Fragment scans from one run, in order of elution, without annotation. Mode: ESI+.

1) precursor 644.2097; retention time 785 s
masses = np.array([595.078,627.471,373.097,447.120,609.199,357.097,626.162,355.188,371.370,372.222,225.132,559.025,356.057,608.268])
heights = np.array([100,31,27,17,14,13,11,11,10,8,8,6,6,6])

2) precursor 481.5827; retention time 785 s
masses = np.array([181.108,121.087,120.081,163.076,182.112])
heights = np.array([100,79,10,3,3])

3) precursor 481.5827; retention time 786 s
masses = np.array([181.143,121.079,420.699,463.391,120.070,182.063,423.146,464.334,163.170])
heights = np.array([100,23,9,7,4,3,2,2,2])

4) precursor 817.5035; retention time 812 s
masses = np.array([282.967,535.478,557.443,575.447,817.512,264.976,547.213,799.583])
heights = np.array([100,29,28,5,5,3,3,2])

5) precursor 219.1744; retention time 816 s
masses = np.array([201.077,203.136,177.178,191.195,159.099,163.175,109.100,175.216,145.069,161.168,111.058,63.027,189.066,132.135])
heights = np.array([100,80,68,62,46,26,17,13,12,9,5,5,5,5])

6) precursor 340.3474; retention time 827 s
masses = np.array([323.313,322.345,305.322,304.354,303.356,227.234,241.279,111.132,321.362,213.228,199.234,164.181,255.244,212.226])
heights = np.array([100,95,56,49,5,5,5,4,4,4,4,3,3,3])

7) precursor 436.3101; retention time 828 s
masses = np.array([376.289,436.311,394.300,98.975])
heights = np.array([100,83,19,4])

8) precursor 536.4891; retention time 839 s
masses = np.array([239.150,133.086,177.113,151.097,195.123,379.306,109.101])
heights = np.array([100,96,21,12,11,5,2])

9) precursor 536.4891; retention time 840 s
masses = np.array([379.299,519.464,239.136,133.064,273.224,518.245,379.907])
heights = np.array([100,39,39,4,4,3,2])

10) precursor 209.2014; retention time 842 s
masses = np.array([191.091,149.027,167.072,152.181,139.170,192.170,163.109,151.142,153.123,135.152,121.040,177.096,181.194,106.995])
heights = np.array([100,53,43,34,25,17,12,12,11,8,4,4,3,2])

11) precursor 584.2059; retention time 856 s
masses = np.array([237.080,239.076,238.080,313.096,311.098,312.099])
heights = np.array([100,53,32,6,5,3])

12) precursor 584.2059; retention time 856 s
masses = np.array([535.047,237.097,239.030,238.048,373.172,533.536])
heights = np.array([100,16,10,6,4,2])

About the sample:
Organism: Homo sapiens
MS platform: LTQ Velos ETD
Clinical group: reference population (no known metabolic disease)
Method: lipidomics LC-MS/MS positive mode
Material: cerebrospinal fluid
Title: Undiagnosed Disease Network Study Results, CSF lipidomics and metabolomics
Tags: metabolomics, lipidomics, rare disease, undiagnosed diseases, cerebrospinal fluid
